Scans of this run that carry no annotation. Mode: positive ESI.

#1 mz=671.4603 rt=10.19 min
117.0901,68 / 133.0854,60 / 313.1940,70 / 351.2211,58 / 388.2372,72 / 389.2478,87 / 417.2603,69 / 429.2778,68 / 445.2698,54 / 446.2757,90 / 447.2884,88 / 463.2811,53 / 475.3038,89 / 505.3276,66 / 563.3685,81 / 620.3987,70 / 621.4097,73 / 668.4394,100

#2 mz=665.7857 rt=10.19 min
117.0902,61 / 133.0865,45 / 331.2028,44 / 347.1996,61 / 380.2401,52 / 380.7410,46 / 388.2381,57 / 389.2478,90 / 405.2434,75 / 409.2617,75 / 417.2588,62 / 438.2803,51 / 446.2844,99 / 447.2852,100 / 463.2781,47 / 467.2980,56 / 475.3019,70 / 621.4121,42

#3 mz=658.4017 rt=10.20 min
99.0734,1 / 117.0812,1 / 175.1202,1 / 351.2006,1 / 389.2247,2 / 395.2211,1 / 419.2328,1 / 424.2415,1 / 447.2616,2 / 453.2608,1 / 467.2725,1 / 477.2709,1 / 505.3010,2 / 535.3119,1 / 563.3414,1 / 621.3792,1 / 651.3857,2 / 658.4015,100

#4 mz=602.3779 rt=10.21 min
117.0824,60 / 175.1217,46 / 313.1778,42 / 322.1827,34 / 331.1850,33 / 380.2201,62 / 380.7231,42 / 389.2238,76 / 390.2230,36 / 409.2373,61 / 409.7402,42 / 438.2585,100 / 447.2634,70 / 467.2762,47 / 496.2949,42 / 503.2885,36 / 505.2974,48 / 563.3383,36

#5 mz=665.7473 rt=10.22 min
133.0782,54 / 157.1107,58 / 313.1759,54 / 388.2137,89 / 389.2228,93 / 405.2180,62 / 409.2387,58 / 409.7406,64 / 438.2584,67 / 446.2587,68 / 447.2648,100 / 467.7781,59 / 475.2733,72 / 475.7714,62 / 496.3033,51 / 504.2943,51 / 533.3208,50 / 664.1440,80

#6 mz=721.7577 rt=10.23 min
115.0661,1 / 117.0782,1 / 151.0709,1 / 380.2106,1 / 389.2207,1 / 402.2222,1 / 419.2238,1 / 438.2498,1 / 461.2560,1 / 505.2895,1 / 519.2877,1 / 622.3717,1 / 658.0538,1 / 672.7307,1 / 673.0578,1 / 673.3966,1 / 686.1484,1 / 721.7573,100

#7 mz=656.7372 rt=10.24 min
117.0800,100 / 313.1683,64 / 361.1875,68 / 366.1970,71 / 380.2097,91 / 380.7193,52 / 389.2151,95 / 395.2166,81 / 419.2275,70 / 424.2351,62 / 438.2535,49 / 447.2540,80 / 453.2532,88 / 477.2600,66 / 505.2902,93 / 563.3299,54 / 593.3345,59 / 651.3738,49

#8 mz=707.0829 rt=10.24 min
108.0769,2 / 117.0797,2 / 175.1202,2 / 389.2174,2 / 410.2183,2 / 439.2475,2 / 446.2425,2 / 446.7335,1 / 447.2524,2 / 453.2562,2 / 477.2609,3 / 511.2944,2 / 658.0599,2 / 658.3901,3 / 658.7300,3 / 659.0580,2 / 679.4096,2 / 707.0829,100

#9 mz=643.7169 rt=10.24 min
108.0755,1 / 115.0648,2 / 186.1121,1 / 233.1564,1 / 313.1711,2 / 375.2097,1 / 380.2093,1 / 389.2169,3 / 402.2285,1 / 431.2405,1 / 433.2368,1 / 447.2562,3 / 505.2928,2 / 518.7936,2 / 549.3191,2 / 607.3478,2 / 642.1285,2 / 643.7149,100

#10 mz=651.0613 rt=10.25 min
117.0805,44 / 205.1255,35 / 366.2036,41 / 371.2072,36 / 380.2110,45 / 389.2179,43 / 395.2194,41 / 409.2308,70 / 419.2242,51 / 424.2363,82 / 429.2437,38 / 438.7537,35 / 447.2559,48 / 453.2531,81 / 477.2646,39 / 482.2727,100 / 511.7905,42 / 540.3022,35

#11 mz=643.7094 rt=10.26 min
117.0833,2 / 175.1157,1 / 371.2068,1 / 375.2000,2 / 380.2081,1 / 389.2167,2 / 433.2333,1 / 438.2443,1 / 447.2518,2 / 460.2596,2 / 491.2755,1 / 505.2874,2 / 549.3131,1 / 563.3271,1 / 607.3430,1 / 621.3585,1 / 642.1077,2 / 643.7091,100

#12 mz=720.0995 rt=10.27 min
117.0794,43 / 233.1524,39 / 389.2151,78 / 403.7064,38 / 409.2277,47 / 432.2296,47 / 435.2120,45 / 447.2476,67 / 461.2467,48 / 496.2793,35 / 505.2884,35 / 609.3273,34 / 621.3587,38 / 679.3962,38 / 716.4067,79 / 716.7429,100 / 717.0762,90 / 717.4138,44

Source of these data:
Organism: Mus musculus
Acquired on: maXis
Time: day after treatment: d12
Material: feces
Method: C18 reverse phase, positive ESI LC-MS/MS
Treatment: 2FL in drinking water
Treatment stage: Post-treatment
Tags: Metabolomics
Accession: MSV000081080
